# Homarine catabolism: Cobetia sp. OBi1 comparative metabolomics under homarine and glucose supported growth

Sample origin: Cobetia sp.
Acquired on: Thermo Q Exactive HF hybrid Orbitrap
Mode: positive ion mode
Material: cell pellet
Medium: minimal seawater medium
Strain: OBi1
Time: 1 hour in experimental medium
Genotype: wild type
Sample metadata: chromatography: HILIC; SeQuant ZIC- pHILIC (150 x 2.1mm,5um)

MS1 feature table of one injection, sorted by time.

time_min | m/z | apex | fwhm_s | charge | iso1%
11.78 | 333.029 | 2.6e4 | 10 | - | -
11.78 | 347.044 | 2.3e4 | 13 | - | -
11.78 | 250.051 | 1.8e4 | 39 | - | -
11.78 | 289.052 | 1.7e4 | 8 | - | -
11.78 | 200.103 | 1.6e4 | 12 | - | -
11.78 | 252.073 | 1.5e4 | 10 | - | -
11.78 | 130.098 | 1.1e4 | 8 | - | -
11.78 | 285.049 | 1.1e4 | 7 | - | -
11.78 | 235.081 | 8.2e3 | 9 | - | -
11.79 | 214.059 | 1.1e5 | 12 | - | -
11.79 | 177.100 | 4.0e4 | 12 | - | -
11.79 | 193.983 | 3.2e4 | 13 | - | -
11.79 | 116.035 | 2.6e4 | 13 | - | -
11.79 | 254.081 | 1.9e4 | 13 | - | -
11.79 | 160.074 | 1.7e4 | 13 | - | -
11.79 | 238.067 | 1.5e4 | 10 | - | -
11.79 | 170.118 | 1.4e4 | 364 | - | -
11.79 | 311.034 | 1.4e4 | 7 | - | -
11.79 | 169.059 | 1.4e4 | 28 | - | -
11.79 | 534.861 | 1.2e4 | 6 | - | -
11.79 | 106.046 | 9.4e3 | 61 | - | -
11.81 | 120.066 | 9.2e4 | 19 | - | -
11.81 | 95.019 | 1.1e4 | 20 | - | -
11.81 | 384.026 | 1.1e4 | 9 | - | -
11.81 | 387.039 | 9.9e3 | 7 | - | -
11.83 | 220.067 | 5.9e4 | 11 | - | -
11.83 | 91.051 | 2.2e4 | 140 | - | -
11.83 | 321.093 | 1.7e4 | 9 | - | -
11.83 | 79.990 | 1.4e4 | 36 | - | -
11.83 | 131.163 | 1.2e4 | 57 | - | -
11.83 | 234.156 | 1.1e4 | 10 | - | -
11.83 | 158.093 | 1.0e4 | 14 | - | -
11.83 | 112.040 | 9.1e3 | 15 | - | -
11.84 | 100.087 | 2.3e4 | 135 | - | -
11.84 | 183.010 | 1.2e4 | 39 | - | -
11.86 | 205.082 | 1.0e5 | 21 | - | -
11.86 | 142.050 | 7.3e4 | 9 | - | -
11.86 | 233.113 | 7.1e4 | 11 | - | -
11.86 | 226.012 | 6.2e4 | 11 | - | -
11.86 | 324.046 | 2.6e4 | 11 | - | -
11.86 | 209.013 | 2.2e4 | 39 | - | -
11.86 | 170.045 | 1.7e4 | 6 | - | -
11.86 | 288.015 | 1.7e4 | 10 | - | -
11.86 | 124.041 | 1.7e4 | 15 | - | -
11.86 | 397.085 | 1.6e4 | 10 | - | -
11.86 | 396.395 | 1.5e4 | 80 | - | -
11.86 | 352.181 | 1.3e4 | 9 | - | -
11.86 | 335.109 | 1.2e4 | 9 | - | -
11.86 | 133.064 | 1.1e4 | 13 | - | -
11.86 | 198.038 | 1.0e4 | 9 | - | -
11.86 | 240.143 | 9.3e3 | 27 | - | -
11.86 | 286.249 | 9.1e3 | 10 | - | -
11.86 | 75.094 | 8.7e3 | 7 | - | -
11.88 | 234.077 | 8.3e4 | 40 | - | -
11.88 | 232.020 | 6.8e4 | 10 | - | -
11.88 | 204.087 | 6.7e4 | 11 | - | -
11.88 | 156.991 | 2.4e4 | 112 | - | -
11.88 | 208.935 | 2.1e4 | 21 | - | -
11.88 | 180.982 | 2.0e4 | 49 | - | -
11.88 | 243.027 | 1.3e4 | 11 | - | -
11.88 | 359.008 | 1.2e4 | 6 | - | -
11.89 | 335.064 | 6.2e4 | 15 | - | -
11.89 | 178.986 | 5.2e4 | 70 | - | -
11.89 | 193.002 | 4.7e4 | 64 | - | -
11.89 | 355.012 | 3.6e4 | 12 | - | -
11.89 | 249.108 | 3.3e4 | 11 | - | -
11.89 | 186.076 | 2.6e4 | 11 | - | -
11.89 | 194.998 | 2.0e4 | 35 | - | -
11.89 | 308.065 | 1.9e4 | 13 | - | -
11.89 | 200.968 | 1.7e4 | 27 | - | -
11.89 | 357.008 | 1.7e4 | 10 | - | -
11.89 | 314.065 | 1.7e4 | 13 | - | -
11.89 | 402.023 | 1.2e4 | 11 | - | -
11.89 | 262.140 | 1.0e4 | 10 | - | -
11.91 | 207.018 | 4.9e4 | 66 | - | -
11.91 | 263.013 | 4.5e4 | 12 | - | -
11.91 | 112.051 | 4.3e4 | 19 | - | -
11.91 | 179.064 | 1.5e4 | 62 | - | -
11.91 | 308.056 | 1.4e4 | 9 | - | -
11.91 | 330.047 | 1.1e4 | 11 | - | -
11.91 | 109.102 | 1.0e4 | 43 | - | -
11.91 | 219.048 | 9.5e3 | 26 | - | -
11.93 | 88.022 | 1.5e4 | 20 | - | -
11.95 | 122.007 | 1.5e4 | 16 | - | -
11.95 | 214.984 | 1.4e4 | 34 | - | -
11.95 | 286.096 | 9.8e3 | 8 | - | -
11.95 | 294.079 | 7.9e3 | 5 | - | -
11.96 | 231.098 | 5.8e4 | 18 | - | -
11.96 | 560.080 | 2.6e4 | 10 | - | -
11.96 | 290.064 | 1.2e4 | 10 | - | -
11.96 | 232.959 | 1.1e4 | 9 | - | -
11.96 | 356.881 | 9.0e3 | 9 | - | -
11.96 | 295.019 | 8.8e3 | 10 | - | -
11.98 | 124.042 | 2.3e4 | 26 | - | -
11.98 | 214.007 | 1.9e4 | 25 | - | -
11.98 | 163.076 | 1.1e4 | 67 | - | -
11.98 | 178.059 | 9.4e3 | 39 | - | -
12.00 | 128.954 | 1.1e5 | 15 | - | -
12.00 | 533.258 | 6.1e4 | 12 | 1 | 30
12.00 | 186.953 | 3.3e4 | 30 | - | -
12.00 | 246.080 | 2.9e4 | 41 | - | -
12.00 | 448.167 | 2.5e4 | 11 | - | -
12.00 | 278.904 | 2.5e4 | 14 | - | -
12.00 | 144.928 | 2.4e4 | 15 | - | -
12.00 | 555.240 | 2.3e4 | 10 | - | -
12.00 | 249.064 | 1.8e4 | 12 | - | -
12.00 | 227.064 | 1.7e4 | 9 | - | -
12.00 | 98.080 | 1.6e4 | 25 | - | -
12.00 | 218.937 | 1.6e4 | 16 | - | -
12.00 | 320.084 | 1.5e4 | 10 | - | -
12.00 | 350.958 | 1.3e4 | 13 | - | -
12.00 | 278.995 | 1.1e4 | 13 | - | -
12.00 | 210.930 | 1.0e4 | 5 | - | -
12.00 | 432.239 | 9.1e3 | 6 | - | -
12.00 | 151.087 | 8.2e3 | 28 | - | -
12.01 | 298.102 | 9.1e4 | 12 | 1 | 13
12.01 | 272.981 | 8.1e4 | 12 | - | -
12.01 | 250.999 | 5.7e4 | 10 | - | -
12.01 | 216.985 | 5.6e4 | 12 | - | -
12.01 | 294.963 | 3.6e4 | 12 | - | -
12.01 | 176.962 | 2.4e4 | 13 | - | -
12.01 | 453.122 | 1.8e4 | 12 | - | -
12.01 | 140.959 | 1.8e4 | 19 | - | -
12.01 | 328.112 | 1.2e4 | 8 | - | -
12.01 | 80.949 | 1.2e4 | 11 | - | -
12.01 | 552.872 | 1.0e4 | 21 | - | -
12.01 | 238.967 | 8.1e3 | 5 | - | -
12.03 | 230.140 | 8.8e3 | 20 | - | -
12.03 | 193.095 | 8.2e3 | 10 | - | -
12.05 | 140.011 | 8.8e4 | 17 | - | -
12.05 | 306.130 | 3.2e4 | 12 | - | -
12.05 | 203.053 | 3.1e4 | 26 | - | -
12.05 | 400.888 | 1.9e4 | 22 | - | -
12.05 | 188.948 | 1.5e4 | 27 | - | -
12.05 | 314.075 | 1.0e4 | 8 | - | -
12.05 | 478.866 | 9.0e3 | 15 | - | -
12.05 | 454.932 | 8.2e3 | 8 | - | -
12.07 | 261.121 | 2.2e4 | 32 | - | -
12.07 | 269.111 | 1.1e4 | 8 | - | -
12.07 | 206.067 | 8.4e3 | 5 | - | -
12.08 | 250.093 | 5.6e4 | 13 | - | -
12.08 | 145.061 | 3.5e4 | 14 | - | -
12.08 | 228.048 | 1.1e4 | 4 | - | -
12.08 | 140.037 | 9.7e3 | 46 | - | -
12.10 | 189.005 | 1.9e4 | 13 | - | -
12.10 | 208.983 | 1.6e4 | 11 | - | -
12.12 | 193.009 | 1.1e5 | 9 | - | -
12.12 | 227.082 | 1.6e4 | 11 | - | -
12.12 | 182.997 | 1.2e4 | 7 | - | -
12.12 | 214.991 | 1.1e4 | 11 | - | -
12.12 | 114.559 | 9.5e3 | 10 | - | -
12.12 | 404.959 | 8.1e3 | 4 | - | -
12.14 | 162.998 | 1.1e5 | 11 | - | -
12.14 | 171.027 | 1.3e4 | 8 | - | -
12.14 | 362.024 | 1.3e4 | 11 | - | -
12.14 | 307.032 | 1.2e4 | 6 | - | -
12.14 | 361.052 | 1.2e4 | 10 | - | -
12.14 | 233.021 | 1.1e4 | 10 | - | -
12.14 | 178.972 | 1.1e4 | 8 | - | -
12.14 | 158.986 | 1.0e4 | 24 | - | -
12.14 | 107.046 | 9.0e3 | 77 | - | -
12.14 | 128.082 | 8.6e3 | 92 | - | -
12.15 | 167.023 | 8.0e4 | 11 | - | -
12.15 | 340.042 | 7.7e4 | 10 | 1 | 12
12.15 | 425.003 | 6.2e4 | 14 | - | -
12.15 | 339.071 | 4.8e4 | 14 | - | -
12.15 | 446.985 | 2.5e4 | 14 | - | -
12.15 | 223.057 | 2.4e4 | 11 | - | -
12.15 | 211.039 | 2.1e4 | 11 | - | -
12.15 | 337.041 | 1.4e4 | 12 | - | -
12.15 | 239.034 | 1.2e4 | 10 | - | -
12.15 | 165.071 | 1.1e4 | 25 | - | -
12.15 | 222.023 | 1.0e4 | 11 | - | -
12.15 | 72.045 | 9.7e3 | 81 | - | -
12.17 | 369.008 | 5.6e4 | 14 | - | -
12.17 | 184.980 | 2.6e4 | 14 | - | -
12.17 | 220.083 | 2.3e4 | 13 | - | -
12.17 | 385.011 | 1.5e4 | 12 | - | -
12.17 | 116.144 | 1.1e4 | 114 | - | -
12.19 | 97.029 | 6.5e4 | 14 | - | -
12.19 | 519.050 | 1.4e4 | 7 | - | -
12.19 | 671.062 | 1.3e4 | 9 | - | -
12.19 | 502.980 | 1.2e4 | 9 | - | -
12.21 | 195.013 | 5.8e4 | 12 | - | -
12.21 | 216.995 | 5.7e4 | 12 | - | -
12.21 | 190.057 | 4.5e4 | 10 | - | -
12.21 | 262.104 | 4.1e4 | 10 | - | -
12.21 | 403.021 | 3.6e4 | 13 | - | -
12.21 | 315.059 | 3.2e4 | 12 | - | -
12.21 | 172.025 | 2.8e4 | 10 | - | -
12.21 | 384.980 | 1.3e4 | 16 | - | -
12.21 | 363.000 | 1.3e4 | 13 | - | -
12.21 | 426.005 | 9.3e3 | 12 | - | -
12.21 | 472.097 | 8.3e3 | 8 | - | -
12.22 | 127.025 | 8.5e4 | 12 | - | -
12.22 | 180.087 | 6.2e4 | 13 | - | -
12.22 | 272.088 | 4.7e4 | 16 | - | -
12.22 | 652.055 | 2.2e4 | 14 | - | -
12.22 | 370.102 | 1.0e4 | 12 | - | -
12.22 | 113.035 | 9.5e3 | 14 | - | -
12.22 | 141.114 | 9.3e3 | 17 | - | -
12.22 | 627.122 | 8.9e3 | 6 | - | -
12.22 | 492.325 | 8.6e3 | 10 | - | -
12.22 | 308.092 | 8.3e3 | 9 | - | -
12.28 | 235.093 | 9.2e4 | 11 | 1 | 8
12.28 | 630.072 | 6.8e4 | 13 | 1 | 20
12.28 | 336.049 | 2.2e4 | 11 | - | -
12.28 | 276.109 | 1.4e4 | 13 | - | -
12.28 | 178.951 | 1.2e4 | 10 | - | -
12.28 | 157.080 | 1.2e4 | 5 | - | -
12.28 | 420.058 | 1.1e4 | 13 | - | -
12.28 | 292.947 | 9.0e3 | 6 | - | -
12.28 | 192.988 | 8.5e3 | 11 | - | -
12.28 | 255.096 | 8.1e3 | 7 | - | -
12.28 | 111.081 | 8.0e3 | 17 | - | -
12.30 | 190.993 | 8.1e4 | 12 | - | -
12.30 | 300.985 | 7.0e4 | 12 | - | -
12.30 | 279.003 | 4.6e4 | 11 | - | -
12.30 | 214.970 | 1.8e4 | 14 | - | -
12.30 | 701.183 | 1.5e4 | 13 | - | -
12.30 | 270.965 | 1.3e4 | 12 | - | -
12.30 | 248.983 | 1.2e4 | 13 | - | -
12.30 | 186.076 | 1.1e4 | 17 | - | -
12.30 | 94.053 | 1.0e4 | 223 | - | -
12.30 | 219.977 | 9.8e3 | 7 | - | -
12.30 | 171.006 | 8.9e3 | 6 | - | -
12.31 | 292.114 | 1.7e4 | 11 | - | -
12.31 | 206.967 | 1.2e4 | 10 | - | -
12.31 | 260.993 | 1.1e4 | 8 | - | -
12.31 | 679.201 | 9.2e3 | 7 | - | -
12.33 | 545.151 | 2.1e4 | 8 | - | -
12.33 | 322.967 | 2.0e4 | 12 | - | -
12.33 | 85.052 | 1.3e4 | 20 | - | -
12.33 | 106.066 | 1.2e4 | 36 | - | -
12.33 | 212.975 | 1.1e4 | 11 | - | -
12.33 | 228.233 | 1.1e4 | 46 | - | -
12.33 | 144.081 | 1.1e4 | 28 | - | -
12.33 | 144.102 | 9.9e3 | 59 | - | -
12.35 | 120.056 | 1.6e4 | 17 | - | -
12.35 | 655.143 | 1.2e4 | 8 | - | -
12.37 | 158.097 | 1.0e4 | 173 | - | -
12.37 | 73.085 | 7.9e3 | 17 | - | -
12.38 | 730.300 | 1.1e4 | 8 | - | -
12.38 | 193.134 | 8.2e3 | 15 | - | -
12.40 | 393.120 | 5.0e4 | 12 | - | -
12.40 | 731.304 | 4.4e4 | 10 | - | -
12.40 | 481.161 | 2.8e4 | 13 | - | -
12.40 | 371.187 | 2.5e4 | 13 | - | -
12.40 | 418.160 | 2.2e4 | 12 | - | -
12.40 | 645.199 | 1.7e4 | 10 | - | -
12.40 | 379.151 | 1.5e4 | 13 | - | -
12.40 | 434.138 | 1.2e4 | 11 | - | -
12.40 | 120.081 | 9.5e3 | 24 | - | -
12.40 | 374.085 | 9.3e3 | 9 | - | -
12.40 | 221.077 | 8.5e3 | 5 | - | -
12.40 | 247.166 | 8.1e3 | 6 | - | -
12.42 | 376.143 | 8.9e4 | 13 | - | -
12.42 | 726.348 | 2.4e4 | 11 | - | -
12.42 | 588.235 | 1.6e4 | 10 | - | -
12.42 | 477.104 | 1.2e4 | 11 | - | -
12.42 | 133.064 | 1.0e4 | 67 | - | -
12.42 | 140.107 | 8.8e3 | 49 | - | -
12.42 | 82.066 | 7.9e3 | 16 | - | -
12.43 | 461.129 | 4.8e4 | 13 | - | -
12.43 | 399.128 | 4.8e4 | 13 | - | -
12.43 | 167.155 | 1.8e4 | 229 | - | -
12.43 | 417.126 | 1.0e4 | 12 | - | -
12.43 | 502.218 | 9.0e3 | 10 | - | -
12.43 | 400.222 | 8.8e3 | 10 | - | -
12.45 | 179.035 | 1.5e4 | 40 | - | -
12.45 | 375.225 | 1.2e4 | 10 | - | -
12.47 | 156.102 | 9.8e3 | 69 | - | -
12.47 | 157.080 | 9.2e3 | 16 | - | -
12.47 | 223.075 | 8.0e3 | 5 | - | -
12.49 | 483.111 | 1.4e4 | 14 | - | -
12.49 | 214.007 | 8.9e3 | 25 | - | -
12.51 | 205.082 | 2.8e4 | 14 | - | -
12.51 | 161.129 | 1.6e4 | 45 | - | -
12.51 | 310.096 | 1.4e4 | 13 | - | -
12.51 | 158.986 | 7.9e3 | 93 | - | -
12.53 | 370.067 | 1.0e5 | 11 | 1 | 10
12.53 | 328.107 | 5.3e4 | 13 | - | -
12.53 | 196.108 | 3.6e4 | 4 | - | -
12.53 | 239.043 | 3.6e4 | 14 | - | -
12.53 | 392.049 | 2.5e4 | 10 | - | -
12.53 | 350.089 | 2.3e4 | 12 | - | -
12.53 | 237.091 | 1.6e4 | 14 | - | -
12.53 | 227.064 | 1.5e4 | 11 | - | -
12.53 | 300.885 | 1.1e4 | 15 | - | -
12.53 | 261.025 | 8.8e3 | 8 | - | -
12.53 | 414.031 | 8.3e3 | 6 | - | -
12.54 | 62.983 | 7.6e4 | 87 | - | -
12.54 | 365.106 | 5.7e4 | 31 | 1 | 15
12.54 | 196.082 | 3.3e4 | 14 | - | -
12.54 | 356.881 | 1.1e4 | 49 | - | -
12.54 | 197.009 | 9.6e3 | 81 | - | -
12.54 | 492.325 | 9.5e3 | 61 | - | -
12.54 | 478.866 | 9.3e3 | 18 | - | -
12.56 | 313.997 | 3.6e4 | 118 | - | -
12.56 | 425.045 | 3.1e4 | 37 | 1 | 25
12.56 | 360.151 | 2.7e4 | 29 | - | -
12.56 | 140.959 | 2.5e4 | 82 | - | -
12.56 | 218.937 | 2.3e4 | 64 | - | -
12.56 | 106.972 | 2.2e4 | 84 | - | -
12.58 | 278.904 | 3.2e4 | 63 | - | -
12.58 | 506.015 | 2.0e4 | 16 | - | -
12.58 | 511.000 | 1.8e4 | 15 | - | -
12.58 | 274.991 | 1.2e4 | 19 | - | -
12.58 | 300.977 | 1.1e4 | 54 | - | -
12.58 | 193.095 | 1.0e4 | 55 | - | -
12.58 | 146.165 | 8.3e3 | 26 | - | -
12.61 | 522.089 | 1.5e4 | 11 | - | -
12.61 | 472.002 | 1.2e4 | 20 | - | -
12.61 | 114.559 | 8.7e3 | 23 | - | -
12.63 | 349.055 | 2.4e4 | 13 | - | -
12.63 | 330.986 | 1.1e4 | 20 | - | -
12.63 | 137.046 | 9.8e3 | 17 | - | -
12.63 | 299.943 | 9.7e3 | 16 | - | -
12.63 | 85.040 | 9.6e3 | 56 | - | -
12.65 | 424.019 | 4.3e4 | 13 | - | -
12.65 | 455.005 | 4.0e4 | 18 | - | -
12.65 | 450.020 | 4.0e4 | 16 | 1 | 16
12.65 | 384.026 | 3.8e4 | 12 | - | -
12.65 | 491.033 | 1.4e4 | 18 | - | -
12.65 | 527.997 | 1.2e4 | 17 | - | -
12.65 | 362.016 | 1.2e4 | 11 | - | -
12.65 | 476.987 | 1.2e4 | 12 | - | -
12.65 | 496.018 | 1.2e4 | 20 | - | -
12.65 | 248.053 | 1.1e4 | 18 | - | -
12.65 | 216.096 | 9.3e3 | 35 | - | -
12.65 | 532.982 | 8.5e3 | 13 | - | -
12.68 | 368.024 | 4.3e4 | 11 | - | -
12.68 | 253.009 | 2.0e4 | 25 | - | -
12.68 | 446.001 | 1.8e4 | 11 | - | -
12.68 | 262.140 | 1.4e4 | 15 | - | -
12.68 | 288.290 | 8.4e3 | 62 | - | -
12.72 | 141.047 | 1.4e4 | 23 | - | -
12.72 | 206.010 | 8.3e3 | 8 | - | -
12.74 | 178.993 | 6.7e4 | 11 | - | -
12.74 | 184.028 | 2.8e4 | 11 | - | -
12.74 | 261.037 | 2.3e4 | 17 | - | -
12.74 | 200.975 | 1.9e4 | 11 | - | -
12.74 | 194.967 | 1.2e4 | 9 | - | -
12.74 | 191.067 | 1.1e4 | 10 | - | -
12.78 | 151.012 | 1.6e4 | 136 | - | -
12.78 | 204.135 | 1.4e4 | 14 | - | -
12.78 | 382.979 | 1.3e4 | 15 | - | -
12.78 | 276.156 | 1.2e4 | 9 | - | -
12.78 | 360.013 | 1.1e4 | 16 | - | -
12.78 | 206.022 | 9.6e3 | 12 | - | -
12.78 | 141.114 | 8.8e3 | 59 | - | -
12.78 | 306.095 | 8.1e3 | 11 | - | -
12.79 | 260.053 | 6.9e4 | 15 | - | -
12.79 | 243.027 | 6.4e4 | 12 | - | -
12.79 | 278.064 | 5.9e4 | 13 | - | -
12.79 | 305.001 | 4.5e4 | 14 | - | -
12.79 | 282.036 | 3.5e4 | 16 | - | -
12.79 | 126.055 | 3.3e4 | 23 | - | -
12.79 | 242.043 | 2.9e4 | 16 | - | -
12.79 | 224.032 | 2.0e4 | 16 | - | -
12.79 | 207.006 | 1.9e4 | 13 | - | -
12.79 | 304.162 | 1.6e4 | 12 | - | -
12.79 | 298.993 | 1.1e4 | 12 | - | -
12.79 | 230.140 | 8.0e3 | 20 | - | -
12.81 | 360.997 | 4.5e4 | 13 | - | -
12.81 | 200.032 | 2.4e4 | 15 | - | -
12.81 | 297.050 | 1.1e4 | 123 | - | -
12.81 | 321.004 | 1.0e4 | 12 | - | -
12.81 | 222.014 | 9.3e3 | 16 | - | -
12.81 | 304.017 | 9.1e3 | 16 | - | -
12.81 | 338.030 | 8.7e3 | 12 | - | -
12.83 | 153.091 | 1.7e4 | 16 | - | -
12.83 | 141.074 | 1.1e4 | 5 | - | -
12.83 | 320.975 | 7.9e3 | 7 | - | -
12.84 | 80.949 | 1.4e4 | 16 | - | -
12.84 | 257.088 | 1.4e4 | 10 | - | -
12.86 | 259.006 | 1.2e4 | 19 | - | -
12.86 | 144.085 | 8.9e3 | 9 | - | -
12.88 | 413.165 | 9.0e4 | 12 | 1 | 21
12.88 | 550.065 | 1.9e4 | 17 | - | -
12.88 | 508.095 | 1.7e4 | 15 | - | -
12.88 | 522.073 | 1.6e4 | 14 | - | -
12.88 | 435.147 | 1.6e4 | 14 | - | -
12.88 | 232.141 | 1.2e4 | 21 | - | -
12.88 | 300.886 | 8.0e3 | 13 | - | -
12.90 | 528.082 | 3.7e4 | 15 | 1 | 18
12.90 | 310.114 | 2.7e4 | 11 | - | -
12.90 | 124.042 | 2.3e4 | 57 | - | -
12.90 | 528.107 | 1.2e4 | 14 | - | -
12.90 | 290.146 | 1.1e4 | 12 | - | -
12.90 | 108.069 | 1.0e4 | 58 | - | -
12.90 | 273.254 | 8.5e3 | 17 | - | -
12.92 | 332.096 | 2.2e4 | 9 | - | -
12.92 | 697.138 | 2.1e4 | 12 | - | -
12.92 | 681.113 | 1.2e4 | 12 | - | -
12.92 | 724.075 | 1.0e4 | 11 | - | -
12.92 | 123.081 | 7.9e3 | 28 | - | -
12.93 | 507.103 | 3.0e4 | 16 | - | -
12.97 | 680.111 | 4.2e4 | 12 | - | -
12.97 | 702.093 | 1.8e4 | 12 | - | -
